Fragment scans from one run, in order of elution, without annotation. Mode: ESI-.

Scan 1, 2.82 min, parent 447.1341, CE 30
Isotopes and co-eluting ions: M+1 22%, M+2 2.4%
mz        Abund
54.0812   1
60.9926   1
65.9357   1
74.9168   1
78.9577   4
130.9913  3
144.9900  1
146.9601  1
148.9995  4
158.9250  1
174.9550  3
179.0116  1
183.9247  1
194.9890  1
248.8708  1
305.9539  1
417.1198  1
447.1337  100

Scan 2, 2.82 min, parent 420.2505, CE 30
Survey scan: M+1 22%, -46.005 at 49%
mz        Abund
99.9243   3
102.9473  10
103.9188  4
146.9373  17
174.8782  2
190.9277  6
206.9727  2
218.8675  3
280.8680  3
374.2444  100
375.2474  18

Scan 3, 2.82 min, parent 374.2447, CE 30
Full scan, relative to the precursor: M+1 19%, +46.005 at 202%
mz        Abund
56.9563   5
103.9187  18
228.1592  7
291.1314  6
374.2442  100

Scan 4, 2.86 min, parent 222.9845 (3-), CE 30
mz        Abund
103.9188  5
131.9918  3
132.9881  21
148.9830  5
175.9818  11
176.9782  100
177.9821  3
178.9769  5
193.9926  3
194.9889  35

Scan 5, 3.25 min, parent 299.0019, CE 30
mz        Abund
92.9186   11
99.9241   24
103.9188  12
115.9191  27
116.9275  11
136.9080  27
181.0106  26
181.8965  28
183.9118  51
187.9416  44
194.8226  19
197.0062  21
208.8397  15
208.9689  12
209.0060  57
225.0007  62
231.9315  21
242.9332  11
252.9581  18
252.9965  100
270.9271  13
271.0063  71

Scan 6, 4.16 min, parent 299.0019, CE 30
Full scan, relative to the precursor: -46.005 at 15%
mz        Abund
99.9239   21
103.9186  17
108.9873  14
115.9193  24
116.9268  14
136.9084  24
165.0154  18
181.0108  37
181.8967  29
183.9113  51
187.9410  52
194.8232  16
197.0055  15
209.0054  53
225.0008  71
231.9311  12
242.9331  14
252.9585  22
252.9959  100
254.0006  13
270.9306  12
271.0062  89

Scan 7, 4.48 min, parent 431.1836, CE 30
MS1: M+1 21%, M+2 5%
mz        Abund
58.9348   27
115.1491  38
124.8687  32
134.9855  33
190.9258  43
230.9861  45
294.9464  100
296.9125  45
321.1164  45

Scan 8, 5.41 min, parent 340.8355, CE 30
mz        Abund
91.0385   6
92.9273   7
102.9472  19
103.9187  11
136.9078  10
146.9376  38
161.0020  6
197.0061  5
204.9930  11
207.0629  16
208.1627  5
210.9488  10
223.0586  50
224.8607  17
225.0005  12
239.0539  18
251.0535  52
267.0487  58
268.8502  16
272.9236  8
295.0435  100
313.0537  97

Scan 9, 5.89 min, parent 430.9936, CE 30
mz        Abund
425.4787  100

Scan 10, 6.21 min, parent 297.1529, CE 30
mz        Abund
77.9647   5
94.9935   10
101.9559  4
103.9190  5
106.9918  5
144.9906  9
150.9817  6
166.9218  5
178.9218  5
182.9537  20
183.0114  9
183.1381  9
190.9227  5
196.9325  4
206.9173  8
210.9489  6
224.9284  6
227.8224  6
234.9120  6
250.9081  6
268.9165  7
297.1524  100

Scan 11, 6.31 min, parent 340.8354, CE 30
mz        Abund
90.9321   6
91.0388   6
102.9472  17
103.9186  9
136.9085  7
146.9371  34
161.0028  8
190.9281  8
197.0058  6
204.9927  13
207.0627  16
210.9493  8
223.0582  33
224.8599  13
225.0016  5
239.0531  8
249.0669  6
251.0531  51
267.0487  50
268.8506  15
295.0428  77
313.0543  100

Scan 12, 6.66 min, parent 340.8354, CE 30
mz        Abund
90.9324   6
102.9473  25
103.9188  11
136.9082  13
146.9372  48
161.0022  7
182.9539  5
190.9270  7
204.9922  14
207.0623  24
210.9494  8
223.0578  37
224.8603  22
225.0008  8
239.0528  25
249.0677  6
251.0532  65
267.0487  53
268.8511  15
295.0433  81
312.8420  5
313.0541  100

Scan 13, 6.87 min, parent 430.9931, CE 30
mz        Abund
407.1270  100

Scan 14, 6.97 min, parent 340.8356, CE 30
mz        Abund
91.0382   7
92.9274   8
102.9472  18
103.9185  8
136.9079  9
145.9394  5
146.9373  32
181.0107  6
204.9923  15
207.0630  15
210.9477  9
223.0580  43
224.8608  19
225.0001  8
239.0538  20
249.0670  5
251.0537  57
255.8550  5
267.0480  58
268.8511  15
295.0431  97
313.0542  100

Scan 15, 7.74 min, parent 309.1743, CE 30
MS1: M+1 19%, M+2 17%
mz        Abund
58.9330   1
80.9794   2
87.9236   2
96.9588   23
102.9472  14
103.9187  12
118.9424  4
134.9865  8
146.9373  20
162.8377  3
174.8772  6
178.9766  20
190.9281  4
193.8599  5
207.8403  2
212.8781  2
216.9222  3
218.8680  6
236.8783  7
240.9511  2
280.8689  3
309.1738  100

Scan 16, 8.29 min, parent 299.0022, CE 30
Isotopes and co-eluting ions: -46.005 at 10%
mz        Abund
99.9240   21
103.9181  11
115.9189  15
136.9083  26
144.9218  11
165.0161  11
181.0107  35
181.8967  25
182.9527  9
183.9123  32
187.9411  30
194.8226  12
197.0056  9
208.8389  10
209.0061  48
210.9481  11
225.0007  66
231.9298  12
252.9572  10
252.9967  100
253.9592  14
271.0066  97

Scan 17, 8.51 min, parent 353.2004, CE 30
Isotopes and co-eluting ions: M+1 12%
mz        Abund
61.9869   8
62.9600   2
96.9589   22
102.9472  17
103.9186  14
146.9373  21
161.0033  3
162.9320  3
163.9279  15
183.9125  11
190.9271  4
193.8589  4
207.9185  6
212.8806  3
218.8673  4
236.8784  3
239.9036  3
278.8720  3
353.2000  100

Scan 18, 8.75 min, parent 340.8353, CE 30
mz        Abund
91.0385   5
102.9474  26
103.9188  7
136.9086  9
144.9577  5
146.9373  28
182.9532  5
197.0041  6
204.9563  5
204.9925  11
207.0628  20
210.9484  8
223.0583  47
224.8609  24
225.0018  10
239.0534  15
251.0535  60
267.0486  51
268.8504  22
295.0433  91
312.8402  11
313.0545  100

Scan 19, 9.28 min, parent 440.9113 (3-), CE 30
mz        Abund
91.5766   23
103.9188  10
108.1442  6
116.1889  7
158.9773  14
160.1058  6
174.9548  19
202.5804  7
240.8557  8
266.8847  8
270.9286  27
271.8500  9
294.9467  11
298.9207  12
304.9138  11
326.9189  100
328.8858  8
344.9276  22
366.9103  17
394.9041  11
948.1315  10
983.1560  7

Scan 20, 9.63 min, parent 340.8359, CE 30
mz        Abund
102.9474  23
103.9190  7
136.9083  13
146.9372  50
180.8998  7
182.9543  5
190.9277  8
197.0064  8
204.9930  8
206.8463  4
207.0625  22
210.9493  13
223.0582  44
224.8602  27
225.0012  12
239.0534  24
251.0533  64
267.0490  60
268.8496  25
295.0430  91
312.8408  9
313.0544  100

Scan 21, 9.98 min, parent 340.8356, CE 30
mz        Abund
102.9469  23
103.9189  10
136.9080  11
146.9373  40
181.0111  5
190.9277  8
204.9925  10
207.0631  14
210.9476  9
223.0580  48
224.8600  21
225.0014  5
239.0536  21
251.0538  55
251.0783  8
267.0488  57
268.8505  19
269.1637  6
272.9251  5
295.0434  78
312.8385  8
313.0542  100

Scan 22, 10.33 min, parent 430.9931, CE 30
mz        Abund
645.4605  60
962.1739  76
1139.3912 79
1986.0122 85
2696.8467 92
3486.9214 100
4950.6958 99

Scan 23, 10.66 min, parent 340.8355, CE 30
mz        Abund
90.9318   5
102.9474  15
103.9187  5
136.9083  9
146.9375  26
188.9479  5
190.9277  7
197.0047  7
204.9936  9
207.0633  20
210.9486  10
223.0584  35
224.8604  18
225.0011  7
239.0529  18
249.0674  5
251.0534  52
267.0490  48
268.8506  14
295.0428  77
312.8418  5
313.0543  100

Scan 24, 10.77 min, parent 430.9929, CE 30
mz        Abund
430.9854  100
500.1255  56
507.5773  55
579.0747  61
593.0819  60
764.4391  67
1026.2959 70
1350.0260 73
2262.7192 93
2274.0630 90
2874.3835 86

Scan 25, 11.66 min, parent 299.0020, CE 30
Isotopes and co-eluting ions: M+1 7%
mz        Abund
91.1079   6
99.9243   12
103.9185  7
115.9192  10
136.9084  20
164.8482  12
165.0153  10
181.0110  29
181.8962  13
183.9127  33
187.9409  27
194.8229  7
197.0066  15
209.0059  44
225.0009  60
231.9297  8
252.9578  16
252.9957  100
253.9588  7
271.0067  67

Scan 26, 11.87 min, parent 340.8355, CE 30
mz        Abund
92.9275   6
102.9472  23
103.9188  6
136.9087  10
146.9373  41
188.9487  4
190.9272  10
197.0054  5
204.9929  9
207.0632  16
210.9484  11
223.0581  38
224.8604  27
225.0010  8
239.0537  16
249.0664  5
251.0535  60
267.0492  50
268.8510  18
295.0430  96
312.8413  7
313.0537  100

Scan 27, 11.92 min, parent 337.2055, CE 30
mz        Abund
87.9241   3
96.9586   4
102.9473  67
103.9189  9
103.9473  2
146.9373  100
147.9393  4
162.9813  2
190.9275  21
206.9717  4
337.2053  20

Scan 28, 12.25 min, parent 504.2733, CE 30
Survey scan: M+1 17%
mz        Abund
102.9476  12
146.9372  15
173.8992  5
174.9545  8
177.9937  6
190.9294  5
206.9721  6
279.2325  100
280.2350  17
313.7245  6
328.1386  8
363.2659  6

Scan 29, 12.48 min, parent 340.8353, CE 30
mz        Abund
102.9474  16
103.9186  8
136.9084  9
144.9419  5
146.9372  38
180.8986  6
190.9280  9
197.0070  6
204.9927  8
207.0636  20
210.9485  10
223.0582  39
224.8598  24
224.9998  6
228.9609  5
239.0529  21
251.0538  54
267.0489  56
268.8512  17
295.0430  89
312.8398  6
313.0541  100

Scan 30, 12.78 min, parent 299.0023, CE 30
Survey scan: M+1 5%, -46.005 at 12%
mz        Abund
99.9241   15
103.9186  10
115.9195  15
136.9082  27
165.0156  11
180.8992  9
181.0113  26
181.8965  15
183.9118  37
187.9412  23
194.8236  18
197.0057  15
206.9541  9
208.8385  8
209.0061  49
209.9697  10
210.9502  9
225.0013  51
231.9322  10
252.9963  100
271.0073  59
272.0118  9

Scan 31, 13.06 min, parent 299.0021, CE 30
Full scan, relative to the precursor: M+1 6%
mz        Abund
99.9242   9
103.9186  9
115.9196  12
136.9086  33
165.0163  12
181.0102  30
181.8967  10
183.9119  37
187.9405  19
194.8234  15
197.0059  14
208.8385  9
208.9690  8
209.0061  49
209.9688  9
210.9493  10
225.0009  57
231.9322  10
252.9583  12
252.9961  100
253.9596  7
271.0067  64

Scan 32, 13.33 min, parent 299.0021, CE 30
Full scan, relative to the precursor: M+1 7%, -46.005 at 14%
mz        Abund
103.9185  8
114.1217  5
115.9192  15
116.9269  5
136.9084  14
144.9216  8
165.0158  12
181.0109  28
181.8967  12
183.9122  36
187.9409  22
194.1593  6
194.8234  7
197.0058  11
208.9693  6
209.0061  50
225.0008  55
252.9581  8
252.9962  100
271.0067  73

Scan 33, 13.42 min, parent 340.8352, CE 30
mz        Abund
91.0387   8
92.9273   9
102.9471  23
103.9188  7
136.9087  18
144.9578  10
146.9373  46
150.9602  6
180.8989  10
190.9275  8
204.9934  8
207.0633  19
223.0579  33
224.8605  31
225.0005  9
239.0527  18
251.0536  63
267.0490  55
268.8503  28
295.0429  96
312.8402  9
313.0545  100

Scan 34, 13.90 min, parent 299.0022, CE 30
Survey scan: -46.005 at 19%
mz        Abund
99.9239   10
115.9193  15
136.9085  13
165.0155  14
166.9585  8
181.0107  32
181.8960  20
182.9540  9
183.9125  42
187.9411  31
194.8241  12
197.0056  13
206.9545  9
208.9668  9
209.0062  67
210.9494  14
218.9224  9
224.9640  7
225.0010  65
252.9967  100
253.9588  10
271.0068  90

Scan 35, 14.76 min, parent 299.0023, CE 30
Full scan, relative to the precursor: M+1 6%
mz        Abund
92.9189   8
95.8699   7
103.9184  7
115.9188  7
136.9083  20
165.0163  12
181.0104  32
181.8964  40
183.9129  41
185.8173  7
187.9411  30
194.8239  11
197.0057  18
209.0056  55
210.9480  12
224.2840  7
225.0011  66
231.9311  11
252.9715  12
252.9961  100
253.9590  11
271.0068  82

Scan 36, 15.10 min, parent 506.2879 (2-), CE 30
mz        Abund
78.9578   3
80.1789   3
84.9498   4
91.5749   12
103.2335  4
103.9190  8
140.0108  9
146.9375  6
174.9557  5
250.1004  4
281.2486  100
282.2517  14
283.8240  5
300.8713  4
506.2904  17
693.0533  4
975.8661  5

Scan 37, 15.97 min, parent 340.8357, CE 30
mz        Abund
102.9471  20
103.9189  5
136.9086  17
144.9418  5
144.9571  5
146.9371  36
180.8987  6
190.9275  9
204.9924  6
207.0627  16
210.9480  8
223.0579  37
224.8601  32
225.0005  8
239.0530  20
249.0672  7
251.0535  58
267.0486  55
268.8505  24
295.0430  89
312.8406  11
313.0543  100

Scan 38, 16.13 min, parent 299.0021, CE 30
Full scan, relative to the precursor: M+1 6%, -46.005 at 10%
mz        Abund
92.9182   7
103.9185  10
115.9190  10
136.9088  22
165.0159  10
166.9095  9
181.0106  27
181.8964  19
183.9120  32
187.9409  32
194.8231  18
197.0073  12
208.8374  9
209.0062  48
209.9710  7
210.9489  11
225.0007  58
231.9312  11
252.9963  100
253.0211  11
253.9967  7
271.0066  85

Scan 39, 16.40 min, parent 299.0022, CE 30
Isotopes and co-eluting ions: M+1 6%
mz        Abund
92.9182   7
99.9244   9
103.9187  9
115.9192  17
136.9086  31
165.0158  18
166.9091  7
181.0107  37
181.8964  19
183.9119  39
187.9421  32
194.8225  16
197.0060  19
208.8396  7
209.0055  53
210.9494  9
225.0005  65
231.9303  10
252.9587  10
252.9705  8
252.9962  100
271.0072  64

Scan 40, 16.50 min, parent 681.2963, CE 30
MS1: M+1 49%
mz        Abund
55.9042   8
78.9577   36
165.8997  9
174.9551  19
653.2997  34
681.2929  100

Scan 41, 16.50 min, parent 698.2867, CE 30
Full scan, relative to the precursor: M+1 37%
mz        Abund
61.9872   100
67.0932   3
87.9621   3
102.9468  4
146.9373  6
272.1522  4
445.7217  5
657.3493  4

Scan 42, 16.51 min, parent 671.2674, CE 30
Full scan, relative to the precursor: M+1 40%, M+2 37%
mz        Abund
67.0900   34
154.8466  45
163.2033  38
174.9547  100
188.2343  49
190.9277  51
300.0653  43
671.2690  64

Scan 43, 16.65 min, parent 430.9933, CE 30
mz        Abund
626.1087  58
3401.4399 93
5990.7891 100

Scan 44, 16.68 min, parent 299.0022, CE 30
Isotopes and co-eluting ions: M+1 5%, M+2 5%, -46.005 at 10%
mz        Abund
99.9247   7
115.9194  9
136.9082  15
165.0155  12
181.0107  27
181.8962  20
182.9530  7
183.9121  35
184.9493  6
187.9407  22
194.8236  7
197.0051  16
209.0064  62
209.9707  6
215.8402  8
225.0011  62
252.9573  9
252.9962  100
253.9179  7
253.9603  12
253.9954  10
271.0069  73

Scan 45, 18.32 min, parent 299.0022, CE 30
mz        Abund
99.9239   15
103.9184  9
115.9191  11
136.9077  6
165.0154  10
166.9098  6
181.0107  21
181.8965  21
183.9124  38
187.9409  21
197.0067  9
202.0016  5
208.9675  7
209.0063  42
210.9498  8
225.0007  45
231.9318  12
252.9958  100
271.0067  61

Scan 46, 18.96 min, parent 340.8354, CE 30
mz        Abund
90.9321   4
102.9474  23
103.9186  7
136.9087  21
144.9576  7
146.9372  35
181.0114  5
188.9470  4
190.9273  7
197.0054  6
207.0631  13
210.9494  11
223.0579  42
224.8607  27
225.0016  6
239.0534  21
251.0532  49
267.0486  45
268.8503  28
295.0432  85
312.8405  7
313.0540  100

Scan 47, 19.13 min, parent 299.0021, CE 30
mz        Abund
92.9183   8
99.9239   7
103.9187  15
115.9185  7
136.9085  16
144.9215  7
165.0160  24
181.0108  30
181.8962  15
183.9121  49
187.9410  29
194.8232  19
197.0059  26
208.8391  7
209.0058  56
210.9493  8
225.0005  56
231.9322  8
252.9565  9
252.9963  100
253.9588  10
271.0067  83

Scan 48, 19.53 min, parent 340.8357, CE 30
mz        Abund
102.9474  18
103.9188  8
136.9082  12
144.9417  6
144.9576  5
146.9375  27
180.8982  7
190.9274  6
197.0061  5
204.9913  6
207.0629  14
210.9492  8
223.0580  36
224.8607  24
225.0008  6
239.0540  17
251.0536  48
267.0486  54
268.8509  17
295.0431  82
312.8401  8
313.0540  100

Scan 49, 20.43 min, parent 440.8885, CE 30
mz        Abund
856.9101  67
1032.1542 71
1544.6259 78
2447.9944 97
2563.8679 77
4208.8726 100

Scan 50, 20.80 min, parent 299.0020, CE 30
mz        Abund
98.0427   7
99.9242   16
115.9186  8
116.9274  8
165.0158  11
166.9084  8
181.0111  35
181.8965  23
182.9533  9
183.9122  52
187.9407  27
197.0060  12
209.0064  56
210.9481  13
225.0010  74
231.9308  17
252.9573  12
252.9961  100
253.2533  10
271.0075  85
271.9661  9
272.0095  11

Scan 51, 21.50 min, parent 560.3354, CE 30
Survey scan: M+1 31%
mz        Abund
140.0103  15
177.1805  6
241.1246  6
242.0432  10
258.8595  8
335.2951  100
336.2976  17
344.8322  7
364.8808  7
551.7255  7
560.3356  9

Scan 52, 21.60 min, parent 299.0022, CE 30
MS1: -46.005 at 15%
mz        Abund
99.9240   11
110.9578  5
115.9191  12
116.9270  7
136.9086  16
165.0163  13
181.0110  26
181.8970  14
183.9123  43
187.9407  29
194.8229  10
197.0058  9
208.8398  11
209.0054  47
225.0012  50
231.9308  13
252.9965  100
271.0066  59

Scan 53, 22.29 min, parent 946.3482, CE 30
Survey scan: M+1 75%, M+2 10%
mz        Abund
146.9367  100
449.3792  82
607.0478  88
729.3756  80

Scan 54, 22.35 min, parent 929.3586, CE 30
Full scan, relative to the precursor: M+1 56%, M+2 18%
mz        Abund
76.9360   13
78.9576   48
128.0609  12
193.9143  15
571.1594  42
670.7827  14
726.5762  17
772.9464  15
810.3691  15
901.3726  24
929.3519  100

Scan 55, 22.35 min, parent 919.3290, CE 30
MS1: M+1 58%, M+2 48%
mz        Abund
91.5740   100
91.5789   59
95.2563   63
121.3572  58
146.7089  68
251.6116  80

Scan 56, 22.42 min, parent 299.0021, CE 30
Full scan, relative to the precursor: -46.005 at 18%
mz        Abund
99.9239   8
115.9192  10
126.9264  5
142.9109  5
153.0904  6
165.0158  14
181.0109  22
181.8964  16
183.9124  46
187.9410  26
197.0063  12
209.0061  50
220.9650  5
225.0015  46
252.9577  9
252.9959  100
253.9606  8
253.9986  11
271.0064  65

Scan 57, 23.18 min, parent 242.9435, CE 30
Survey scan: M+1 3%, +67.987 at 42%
mz        Abund
115.9193  7
118.9648  5
130.9820  4
146.9599  86
152.9037  2
152.9797  4
158.9770  3
174.9550  100
175.9586  5
189.0071  23
196.9695  5

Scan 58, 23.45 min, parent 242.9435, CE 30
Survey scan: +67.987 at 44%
mz        Abund
115.9188  4
118.9650  3
130.9821  5
146.9598  92
152.9036  2
158.9770  2
174.9550  100
175.9584  3
189.0070  26
196.9695  6

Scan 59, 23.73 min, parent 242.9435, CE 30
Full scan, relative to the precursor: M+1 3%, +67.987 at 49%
mz        Abund
115.9193  4
118.9649  5
130.9820  3
146.9599  100
147.9633  2
152.9037  3
158.9762  4
174.9550  98
175.9578  2
189.0074  24
196.9693  6
224.9657  3

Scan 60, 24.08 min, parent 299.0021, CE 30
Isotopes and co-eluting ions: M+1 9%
mz        Abund
50.0113   7
99.9244   10
115.9194  20
165.0154  22
181.0106  35
181.8965  29
183.9122  51
187.9407  32
197.0064  28
209.0063  57
210.9486  11
225.0007  68
231.9324  14
252.9959  100
253.9606  11
257.9153  9
271.0069  75

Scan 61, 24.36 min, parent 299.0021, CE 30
mz        Abund
99.9239   17
103.9188  9
115.9195  19
116.9268  15
136.9086  10
147.9869  7
165.0153  18
181.0105  35
181.8963  30
182.9523  8
183.9118  51
184.9509  7
187.9402  27
194.8221  9
197.0057  16
209.0059  55
210.9486  14
225.0006  61
231.9322  12
252.9961  100
253.9969  10
271.0065  83

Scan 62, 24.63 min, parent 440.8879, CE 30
mz        Abund
512.8015  55
614.0416  56
2273.6565 82
3766.0020 100

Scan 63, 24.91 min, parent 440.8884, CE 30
mz        Abund
513.9339  63
818.3914  69
1294.1351 75
3094.7444 100
4378.9097 89

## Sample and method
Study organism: Reticulitermes speratus
Instrument: Q Exactive
Run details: isolate: PKMC_MT552; organism: Reticulitermes speratus; sex: male; tissue: Primary king midgut content
